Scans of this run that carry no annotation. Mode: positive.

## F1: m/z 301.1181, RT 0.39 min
m/z (Th)	RelativeIntensity
120.967	5
136.941	100
202.970	5
218.943	37
241.008	5

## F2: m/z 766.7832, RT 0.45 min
m/z (Th)	RelativeIntensity
176.877	15
210.874	16
218.946	12
234.919	12
292.878	92
308.849	42
316.914	19
316.931	8
332.905	9
390.850	24
398.933	15
406.824	14
472.853	60
488.828	55
504.804	10
570.796	23
570.830	40
586.795	40
586.825	10
668.814	59
706.854	8
766.783	100

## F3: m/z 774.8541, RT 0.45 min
m/z (Th)	RelativeIntensity
136.940	21
218.943	32
234.917	29
300.946	29
316.920	100
332.896	27
382.950	6
398.923	30
414.892	19
480.926	43
496.896	80
512.865	16
578.727	6
578.797	6
578.903	42
594.869	67
610.855	15
676.877	47
744.803	3
774.853	100

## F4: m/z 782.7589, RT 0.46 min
m/z (Th)	RelativeIntensity
136.938	11
176.871	15
234.918	26
292.870	33
292.884	18
308.849	41
332.891	47
390.857	11
406.826	9
414.894	15
488.826	49
504.796	19
504.808	10
512.888	7
586.801	100
586.834	26
602.779	80
610.842	29
684.787	32
684.820	8
684.876	8
782.760	55

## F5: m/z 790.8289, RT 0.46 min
m/z (Th)	RelativeIntensity
136.940	13
218.944	16
234.915	32
300.945	15
316.921	78
332.895	57
398.918	19
414.894	35
430.870	5
496.833	3
496.897	56
512.872	70
528.854	10
594.873	100
610.851	70
626.818	5
632.822	5
692.761	9
692.853	49
730.776	9
790.834	98

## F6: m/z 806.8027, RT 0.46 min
m/z (Th)	RelativeIntensity
136.940	13
218.941	4
234.917	45
316.921	61
332.895	73
414.896	50
430.859	15
430.879	8
512.870	52
528.844	45
610.753	7
610.848	87
626.826	33
648.847	9
708.742	5
708.815	17
708.837	24
708.899	12
746.751	5
746.809	14
776.784	6
806.797	100

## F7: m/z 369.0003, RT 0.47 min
m/z (Th)	RelativeIntensity
112.895	5
136.941	2
172.907	7
202.969	2
210.867	3
212.841	3
270.949	59
284.968	3
306.994	7
308.993	5
325.010	3
369.002	100

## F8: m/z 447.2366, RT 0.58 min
m/z (Th)	RelativeIntensity
59.063	33
60.064	5
195.033	1
387.326	2
388.186	2
393.274	1
411.292	5
429.008	1
429.301	2
429.331	2
430.199	4
447.239	100

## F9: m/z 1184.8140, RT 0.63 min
m/z (Th)	RelativeIntensity
434.311	100
809.562	32
1184.813	12

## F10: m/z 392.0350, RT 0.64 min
m/z (Th)	RelativeIntensity
113.061	22
149.018	4
287.058	9
288.058	12
331.051	51
332.050	100
332.063	13
376.254	74

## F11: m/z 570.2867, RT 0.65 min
m/z (Th)	RelativeIntensity
116.968	11
195.035	100
376.258	6
570.288	93

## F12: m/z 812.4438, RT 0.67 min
m/z (Th)	RelativeIntensity
398.239	100
425.137	31
426.138	28
434.307	5
435.313	6
436.312	6
437.315	4
812.446	17

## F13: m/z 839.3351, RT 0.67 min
m/z (Th)	RelativeIntensity
425.134	23
453.165	100
839.343	12

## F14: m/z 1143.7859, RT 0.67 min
m/z (Th)	RelativeIntensity
376.259	59
393.286	100
751.510	26
768.536	79
1143.786	16

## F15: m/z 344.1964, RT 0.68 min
m/z (Th)	RelativeIntensity
59.063	100
85.030	16
152.061	9
201.058	22
215.026	7
241.238	4
251.050	5
285.218	3
286.144	68
291.243	4
309.213	4
309.238	7
327.014	6
327.081	72
327.205	7
344.197	72

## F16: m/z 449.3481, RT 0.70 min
m/z (Th)	RelativeIntensity
74.098	16
147.069	1
178.136	2
194.115	1
209.130	2
228.138	2
293.191	2
302.179	1
337.021	2
368.307	4
376.262	32
388.193	2
396.299	8
414.307	4
414.334	3
431.316	4
432.318	40
449.349	100

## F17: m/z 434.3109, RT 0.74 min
m/z (Th)	RelativeIntensity
59.063	16
119.086	4
120.089	2
121.093	1
135.080	1
136.084	1
283.148	1
376.258	2
416.213	1
417.217	11
434.313	100

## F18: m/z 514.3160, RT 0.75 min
m/z (Th)	RelativeIntensity
83.088	2
100.114	13
119.087	7
135.080	1
281.139	1
415.211	14
479.335	1
496.348	1
514.316	100

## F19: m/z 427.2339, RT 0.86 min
m/z (Th)	RelativeIntensity
59.063	26
195.035	2
223.172	2
232.995	2
391.317	4
409.322	6
410.211	2
410.303	3
427.238	100

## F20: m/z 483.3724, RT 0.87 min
m/z (Th)	RelativeIntensity
107.088	6
133.084	5
162.134	7
284.176	22
303.229	10
314.256	5
384.334	29
388.332	17
402.330	13
402.358	14
412.322	39
420.344	18
420.370	6
430.343	100
448.342	69
448.365	6
465.352	21
466.359	98
466.389	6

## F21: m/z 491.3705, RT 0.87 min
m/z (Th)	RelativeIntensity
59.065	4
195.038	11
332.129	5
347.220	5
368.987	13
379.164	3
392.261	28
455.350	14
473.352	9
491.368	100

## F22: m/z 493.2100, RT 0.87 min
m/z (Th)	RelativeIntensity
135.015	7
175.016	5
181.023	4
189.175	4
231.071	3
299.271	3
321.022	5
331.131	34
363.170	5
364.180	4
369.187	6
377.090	21
387.177	4
387.193	12
395.102	40
420.236	14
433.155	23
451.165	100
475.356	7
493.210	98

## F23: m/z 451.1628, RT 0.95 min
m/z (Th)	RelativeIntensity
117.013	2
119.088	4
165.033	4
175.017	12
227.052	2
231.081	5
275.066	5
283.119	1
313.124	1
321.029	3
331.130	32
339.043	4
377.089	14
380.302	3
387.191	17
395.100	32
398.305	3
398.325	6
415.347	4
433.152	16
434.184	9
451.163	100

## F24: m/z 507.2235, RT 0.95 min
m/z (Th)	RelativeIntensity
133.105	3
195.027	4
195.042	11
319.228	7
339.251	45
384.980	5
387.198	8
392.831	8
395.100	25
395.117	5
433.137	5
433.157	14
451.164	100
453.331	11
490.359	23

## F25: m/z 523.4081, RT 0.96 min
m/z (Th)	RelativeIntensity
260.995	7
338.032	10
386.169	5
393.085	23
394.089	31
449.148	13
450.152	100
506.196	4
506.222	13

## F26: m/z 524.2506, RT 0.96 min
m/z (Th)	RelativeIntensity
331.131	13
377.090	6
387.192	8
395.101	24
433.155	8
451.164	100
507.229	7
524.251	12

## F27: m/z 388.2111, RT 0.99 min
m/z (Th)	RelativeIntensity
89.063	3
111.045	4
129.055	5
175.017	44
231.075	5
259.193	5
315.133	66
332.136	8
371.198	100
371.233	4
371.312	10
388.211	73

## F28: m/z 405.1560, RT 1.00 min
m/z (Th)	RelativeIntensity
59.063	14
105.070	7
106.077	4
175.016	21
231.076	11
293.032	28
345.188	10
349.101	100
361.252	13
387.321	7
388.180	30
405.157	81

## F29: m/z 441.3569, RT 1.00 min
m/z (Th)	RelativeIntensity
59.065	3
179.003	6
321.128	16
377.335	70
380.966	26
387.325	53
405.334	100
423.352	28
441.353	57

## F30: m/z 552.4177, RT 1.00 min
m/z (Th)	RelativeIntensity
331.126	17
377.096	4
387.201	4
389.284	4
389.341	6
395.101	17
403.349	9
433.151	9
433.161	3
451.162	100
451.182	13
481.362	5
499.381	28
517.366	4
517.393	61
535.396	65
552.415	46

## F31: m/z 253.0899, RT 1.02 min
m/z (Th)	RelativeIntensity
59.062	29
88.936	4
116.968	52
134.979	7
195.037	100
253.090	13

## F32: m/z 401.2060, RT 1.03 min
m/z (Th)	RelativeIntensity
59.063	77
356.177	9
401.200	100

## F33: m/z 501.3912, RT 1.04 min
m/z (Th)	RelativeIntensity
360.257	4
381.127	9
440.955	5
448.344	4
465.370	17
484.360	5
501.387	100

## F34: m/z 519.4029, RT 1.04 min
m/z (Th)	RelativeIntensity
59.069	4
104.108	21
125.004	8
166.058	9
184.071	81
185.075	22
185.085	3
279.229	4
345.284	9
353.290	13
355.121	13
398.979	18
465.362	5
483.399	5
501.327	31
501.378	23
501.409	16
502.224	25
519.399	100

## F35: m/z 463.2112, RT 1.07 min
m/z (Th)	RelativeIntensity
59.064	50
116.966	8
195.040	11
297.087	4
399.313	31
430.092	5
445.338	22
463.217	100

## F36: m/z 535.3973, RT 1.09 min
m/z (Th)	RelativeIntensity
116.971	6
195.035	7
256.963	16
355.270	4
369.277	5
370.728	4
372.980	5
393.084	3
394.100	3
403.289	7
414.948	17
453.367	3
464.363	3
475.276	16
475.299	3
482.371	6
499.387	7
500.373	6
517.392	7
517.410	9
518.386	11
535.397	100

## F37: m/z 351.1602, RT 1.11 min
m/z (Th)	RelativeIntensity
133.027	5
193.067	47
215.088	14
231.081	7
233.060	30
233.100	7
250.991	5
259.076	30
277.088	100
295.111	5
319.232	20
351.162	18

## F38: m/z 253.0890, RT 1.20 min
m/z (Th)	RelativeIntensity
59.063	30
114.955	3
116.968	70
134.979	6
195.036	100
253.092	17

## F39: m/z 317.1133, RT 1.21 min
m/z (Th)	RelativeIntensity
98.978	20
159.079	4
196.912	5
214.953	12
256.966	100
257.967	8
274.979	18
282.256	8
300.273	9
317.116	91

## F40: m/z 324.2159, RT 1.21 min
m/z (Th)	RelativeIntensity
119.086	5
149.024	80
161.130	9
203.961	17
205.085	7
279.165	36
307.227	20
307.252	16
324.218	100

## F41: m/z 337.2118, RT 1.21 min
m/z (Th)	RelativeIntensity
59.063	100
201.045	8
216.950	4
234.954	4
277.024	4
279.092	11
337.214	19

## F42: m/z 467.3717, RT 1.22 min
m/z (Th)	RelativeIntensity
135.121	12
145.097	12
337.229	5
337.246	9
389.343	10
403.356	5
403.376	15
413.327	36
413.356	10
431.328	16
431.350	90
449.361	100
467.367	90

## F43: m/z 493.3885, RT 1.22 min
m/z (Th)	RelativeIntensity
195.037	18
364.178	34
420.256	21
433.262	4
439.350	14
457.366	14
475.363	41
475.386	15
476.285	11
476.305	22
493.381	100

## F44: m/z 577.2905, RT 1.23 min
m/z (Th)	RelativeIntensity
59.062	9
195.038	2
234.198	2
322.238	2
390.954	4
515.320	2
517.321	4
560.362	2
560.385	10
577.286	100

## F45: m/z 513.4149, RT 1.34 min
m/z (Th)	RelativeIntensity
59.063	6
133.080	6
195.037	14
245.233	24
281.250	100
299.255	9
327.218	14
442.379	27
460.380	17
477.384	11
478.420	17
495.382	17
495.414	6
496.415	57
513.418	70

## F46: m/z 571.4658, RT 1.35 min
m/z (Th)	RelativeIntensity
59.063	24
104.108	1
125.002	1
184.077	31
185.082	8
185.092	3
186.081	5
195.036	11
371.224	4
554.406	19
554.433	10
571.462	100

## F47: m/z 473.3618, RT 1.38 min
m/z (Th)	RelativeIntensity
59.063	23
116.967	7
147.119	2
195.036	48
277.210	3
279.098	25
307.237	6
320.269	6
378.333	9
391.343	2
396.342	21
438.354	9
455.184	4
455.366	22
456.379	16
473.358	100

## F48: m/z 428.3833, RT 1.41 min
m/z (Th)	RelativeIntensity
59.062	39
123.115	2
375.293	12
428.381	100

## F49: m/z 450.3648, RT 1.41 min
m/z (Th)	RelativeIntensity
147.118	17
377.118	27
415.326	70
432.362	29
433.137	36
433.157	100
433.182	36
433.320	43

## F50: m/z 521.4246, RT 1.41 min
m/z (Th)	RelativeIntensity
86.097	5
104.108	22
105.111	6
125.000	6
184.074	100
185.077	28
338.276	4
503.332	51
519.676	4

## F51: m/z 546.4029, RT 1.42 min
m/z (Th)	RelativeIntensity
86.098	6
89.062	7
104.109	18
105.112	10
125.000	6
133.085	11
177.118	8
184.074	97
185.074	25
186.077	20
209.119	6
247.206	6
273.218	5
291.231	16
335.254	7
403.230	15
528.332	52
529.373	84
546.407	100

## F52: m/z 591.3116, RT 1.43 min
m/z (Th)	RelativeIntensity
59.062	8
131.075	4
133.084	8
177.109	9
248.203	10
255.163	3
291.229	17
292.235	15
393.092	4
447.264	9
448.255	4
449.150	5
470.165	4
530.366	4
531.214	4
531.337	8
532.268	4
533.350	18
573.450	4
574.403	77
574.444	4
591.310	100

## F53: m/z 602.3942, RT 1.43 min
m/z (Th)	RelativeIntensity
184.073	13
486.286	3
526.331	5
544.339	100

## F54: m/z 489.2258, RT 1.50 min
m/z (Th)	RelativeIntensity
59.064	14
105.071	18
119.049	1
195.034	5
203.109	3
237.087	2
239.165	1
247.161	1
249.120	4
267.178	1
273.182	4
273.189	2
294.996	2
369.164	7
383.172	1
392.331	2
409.384	1
429.196	3
471.348	3
472.338	2
472.395	1
489.228	100

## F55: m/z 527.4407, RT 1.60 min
m/z (Th)	RelativeIntensity
59.063	32
89.061	3
104.106	3
133.085	2
134.088	2
327.199	13
328.196	7
386.278	3
467.138	4
491.307	5
502.338	1
510.397	6
527.442	100

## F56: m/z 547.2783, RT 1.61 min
m/z (Th)	RelativeIntensity
59.063	11
86.099	5
104.108	20
105.113	5
124.999	5
184.073	100
185.078	22
427.013	8
529.346	43
530.375	14
547.282	70

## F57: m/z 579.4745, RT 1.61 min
m/z (Th)	RelativeIntensity
59.064	15
104.109	6
184.072	13
185.077	3
195.038	3
314.277	4
459.241	4
460.246	6
460.264	4
477.286	4
479.337	4
481.295	5
503.336	12
519.322	43
520.338	8
520.349	4
521.340	99
544.413	7
549.169	3
561.323	3
562.412	4
579.472	100

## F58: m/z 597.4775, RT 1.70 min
m/z (Th)	RelativeIntensity
59.063	21
104.108	20
162.945	4
184.076	9
419.186	7
459.250	6
476.224	4
479.262	9
481.263	8
483.234	4
496.326	4
496.348	6
497.339	17
498.344	24
513.179	4
518.307	7
518.332	6
534.279	8
535.289	57
553.291	7
567.316	5
597.478	100

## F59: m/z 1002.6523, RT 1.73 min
m/z (Th)	RelativeIntensity
104.107	1
459.248	5
475.210	3
478.322	2
478.349	1
496.335	16
499.368	1
507.328	1
518.284	3
518.319	13
534.275	3
534.301	3
599.425	3
608.190	1
616.176	5
754.981	4
778.990	1
808.464	1
910.549	1
991.664	20
991.703	5
1002.657	100

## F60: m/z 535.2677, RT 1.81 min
m/z (Th)	RelativeIntensity
59.063	17
104.108	2
183.043	1
184.075	1
195.030	1
229.001	1
255.165	1
414.962	1
435.171	1
475.225	1
475.302	1
476.220	6
479.253	1
500.383	2
517.386	1
518.377	1
518.396	1
535.275	100

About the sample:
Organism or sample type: Homo sapiens
Study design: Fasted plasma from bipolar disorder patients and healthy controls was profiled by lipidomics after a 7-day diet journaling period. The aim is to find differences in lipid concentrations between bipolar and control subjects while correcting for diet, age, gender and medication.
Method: positive mode QTOF
Clinical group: bipolar disorder (type I)
Material: fasted plasma
Dataset: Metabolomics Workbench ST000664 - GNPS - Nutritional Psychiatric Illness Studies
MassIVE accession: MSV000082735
